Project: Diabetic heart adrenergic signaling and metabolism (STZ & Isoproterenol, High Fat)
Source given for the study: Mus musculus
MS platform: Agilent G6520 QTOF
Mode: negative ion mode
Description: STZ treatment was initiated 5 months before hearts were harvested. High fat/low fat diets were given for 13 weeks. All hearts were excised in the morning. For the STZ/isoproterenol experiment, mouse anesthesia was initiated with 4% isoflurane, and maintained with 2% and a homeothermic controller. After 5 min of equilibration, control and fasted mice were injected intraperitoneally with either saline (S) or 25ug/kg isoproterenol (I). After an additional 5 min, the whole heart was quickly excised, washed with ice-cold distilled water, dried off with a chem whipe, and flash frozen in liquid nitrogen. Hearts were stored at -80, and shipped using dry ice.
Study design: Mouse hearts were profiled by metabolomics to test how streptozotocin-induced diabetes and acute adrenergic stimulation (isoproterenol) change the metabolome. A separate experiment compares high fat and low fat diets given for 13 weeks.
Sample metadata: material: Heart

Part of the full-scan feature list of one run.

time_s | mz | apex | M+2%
840 | 828.994 | 7.9e2 | -
840 | 404.234 | 7.9e2 | -
840 | 476.315 | 6.9e2 | -
841 | 673.368 | 1.1e3 | -
841 | 364.893 | 9.0e2 | -
841 | 450.306 | 7.4e2 | -
842 | 490.290 | 9.5e2 | -
842 | 637.355 | 8.4e2 | -
842 | 257.926 | 8.3e2 | -
842 | 472.251 | 8.3e2 | -
842 | 288.070 | 6.8e2 | -
843 | 339.038 | 1.3e3 | -
843 | 444.246 | 9.2e2 | -
843 | 505.274 | 8.6e2 | -
843 | 529.295 | 8.1e2 | -
844 | 208.073 | 7.7e2 | -
844 | 219.848 | 7.4e2 | -
844 | 318.149 | 7.1e2 | -
845 | 196.905 | 1.6e3 | -
845 | 503.274 | 1.5e3 | -
845 | 292.894 | 1.4e3 | -
845 | 209.937 | 8.3e2 | -
845 | 364.889 | 8.1e2 | -
845 | 331.100 | 7.7e2 | -
846 | 416.271 | 1.1e3 | -
846 | 233.046 | 1.1e3 | -
846 | 517.282 | 1.1e3 | -
846 | 168.835 | 7.6e2 | -
846 | 486.250 | 7.6e2 | -
846 | 502.266 | 7.2e2 | -
847 | 116.930 | 1.0e3 | -
847 | 673.364 | 1.0e3 | -
848 | 463.281 | 1.4e3 | -
848 | 476.331 | 8.6e2 | -
848 | 475.299 | 8.5e2 | -
849 | 289.069 | 7.6e2 | -
849 | 177.040 | 6.9e2 | -
850 | 582.371 | 7.0e2 | -
850 | 418.245 | 6.9e2 | -
853 | 409.019 | 7.1e2 | -
854 | 263.006 | 1.2e3 | -
854 | 548.044 | 8.8e2 | -
855 | 448.003 | 1.6e3 | -
855 | 700.054 | 1.1e3 | -
855 | 1081.112 | 9.3e2 | -
855 | 932.630 | 9.3e2 | -
856 | 448.006 | 1.6e3 | -
856 | 635.968 | 1.4e3 | -
856 | 176.897 | 1.1e3 | -
856 | 409.011 | 6.9e2 | -
857 | 644.028 | 1.4e3 | -
857 | 738.032 | 1.3e3 | -
857 | 566.050 | 1.3e3 | -
857 | 994.655 | 1.2e3 | -
857 | 778.020 | 1.0e3 | 90
857 | 954.614 | 8.2e2 | -
858 | 766.070 | 9.8e2 | -
858 | 665.112 | 8.2e2 | -
858 | 210.998 | 8.0e2 | -
858 | 421.235 | 7.2e2 | -
858 | 542.270 | 6.9e2 | -
859 | 490.296 | 7.8e2 | -
860 | 158.926 | 7.5e2 | -
862 | 263.009 | 9.0e2 | -
863 | 253.018 | 6.9e2 | -
865 | 513.294 | 9.0e2 | -
865 | 505.275 | 7.7e2 | -
866 | 255.234 | 1.2e3 | -
866 | 197.809 | 1.1e3 | -
867 | 475.302 | 1.1e3 | -
867 | 250.984 | 1.0e3 | -
867 | 450.302 | 8.3e2 | -
867 | 958.243 | 8.0e2 | -
868 | 473.283 | 1.6e3 | -
868 | 195.907 | 1.1e3 | -
868 | 317.100 | 8.1e2 | -
868 | 288.070 | 8.0e2 | -
868 | 291.101 | 7.0e2 | -
869 | 233.045 | 1.1e3 | -
869 | 132.871 | 6.9e2 | -
870 | 470.258 | 1.1e3 | 69
870 | 476.325 | 9.2e2 | -
871 | 211.002 | 1.8e3 | -
871 | 268.905 | 9.9e2 | -
871 | 459.301 | 9.1e2 | -
871 | 529.289 | 9.0e2 | -
871 | 212.930 | 6.9e2 | -
872 | 233.049 | 1.1e3 | -
872 | 490.292 | 8.6e2 | -
872 | 276.048 | 8.1e2 | -
872 | 475.294 | 7.8e2 | -
872 | 195.034 | 7.5e2 | -
872 | 177.041 | 7.0e2 | -
873 | 174.957 | 1.7e3 | -
873 | 673.361 | 1.0e3 | -
873 | 442.139 | 8.8e2 | -
874 | 176.047 | 1.5e3 | -
874 | 249.038 | 1.5e3 | -
874 | 248.976 | 9.0e2 | -
874 | 329.096 | 7.5e2 | -
874 | 219.846 | 7.4e2 | -
875 | 347.090 | 1.4e3 | -
875 | 287.915 | 1.3e3 | -
875 | 326.028 | 8.3e2 | -
875 | 347.212 | 8.0e2 | -
875 | 446.251 | 7.7e2 | -
875 | 365.227 | 7.0e2 | -
876 | 116.961 | 1.2e3 | -
876 | 432.266 | 1.1e3 | -
876 | 502.266 | 7.4e2 | -
877 | 275.106 | 9.3e2 | -
877 | 188.940 | 9.0e2 | -
877 | 235.926 | 7.2e2 | -
877 | 255.825 | 7.0e2 | -
878 | 249.040 | 1.5e3 | -
878 | 607.377 | 7.5e2 | -
878 | 458.226 | 7.1e2 | -
878 | 1005.008 | 6.8e2 | -
879 | 501.268 | 1.5e3 | -
879 | 197.809 | 1.2e3 | -
879 | 195.812 | 9.6e2 | -
880 | 176.901 | 1.2e3 | -
880 | 444.243 | 1.1e3 | -
880 | 603.963 | 7.9e2 | -
881 | 268.901 | 1.1e3 | -
881 | 513.298 | 1.1e3 | -
881 | 448.270 | 8.4e2 | -
881 | 505.280 | 8.1e2 | -
882 | 331.103 | 8.1e2 | -
883 | 283.264 | 1.2e3 | -
883 | 364.892 | 1.1e3 | -
883 | 263.006 | 9.8e2 | -
883 | 174.059 | 8.4e2 | -
883 | 364.238 | 7.0e2 | -
884 | 475.294 | 1.1e3 | -
884 | 162.840 | 1.0e3 | -
884 | 637.350 | 1.0e3 | -
884 | 671.337 | 1.0e3 | -
884 | 257.820 | 8.6e2 | -
884 | 442.135 | 8.3e2 | -
884 | 290.905 | 7.4e2 | -
885 | 416.271 | 1.3e3 | -
885 | 312.911 | 8.3e2 | -
885 | 474.267 | 7.4e2 | -
886 | 490.297 | 7.9e2 | -
886 | 365.224 | 7.1e2 | -
887 | 515.286 | 1.4e3 | -
887 | 404.234 | 8.7e2 | -
887 | 486.255 | 8.5e2 | -
888 | 418.237 | 9.4e2 | -
888 | 361.192 | 9.1e2 | -
888 | 219.847 | 8.2e2 | -
888 | 146.029 | 7.7e2 | -
888 | 235.112 | 7.3e2 | -
889 | 233.046 | 1.1e3 | -
889 | 505.272 | 1.1e3 | -
889 | 643.362 | 7.4e2 | -
890 | 160.843 | 1.1e3 | -
890 | 329.092 | 7.9e2 | -
891 | 519.113 | 9.2e2 | -
891 | 259.924 | 7.9e2 | -
891 | 531.292 | 6.9e2 | -
892 | 405.166 | 8.2e2 | -
893 | 459.307 | 1.1e3 | -
893 | 691.977 | 8.4e2 | -
893 | 450.304 | 8.2e2 | -
893 | 591.330 | 7.6e2 | -
894 | 391.262 | 8.3e2 | -
895 | 174.957 | 1.7e3 | -
896 | 172.832 | 1.1e3 | -
897 | 176.898 | 1.2e3 | -
897 | 195.037 | 9.2e2 | -
897 | 347.097 | 9.0e2 | -
898 | 132.869 | 8.6e2 | -
898 | 257.822 | 8.0e2 | -
898 | 317.097 | 6.8e2 | -
899 | 278.155 | 7.9e2 | -
900 | 477.280 | 9.8e2 | -
900 | 517.288 | 8.9e2 | -
900 | 472.247 | 7.7e2 | -
900 | 607.381 | 7.2e2 | -
901 | 463.277 | 1.5e3 | -
901 | 211.081 | 1.1e3 | -
901 | 432.269 | 1.1e3 | -
901 | 275.102 | 7.5e2 | -
902 | 327.024 | 1.7e3 | -
902 | 582.376 | 9.6e2 | -
902 | 347.213 | 9.5e2 | -
902 | 460.239 | 7.1e2 | -
903 | 174.061 | 1.2e3 | -
903 | 513.296 | 1.1e3 | -
903 | 168.838 | 8.5e2 | -
903 | 276.055 | 7.8e2 | -
904 | 339.032 | 1.6e3 | -
904 | 475.300 | 1.1e3 | -
904 | 195.034 | 8.4e2 | -
904 | 283.267 | 9.5e2 | -
904 | 531.297 | 9.1e2 | -
904 | 278.157 | 7.6e2 | -
906 | 673.365 | 1.0e3 | -
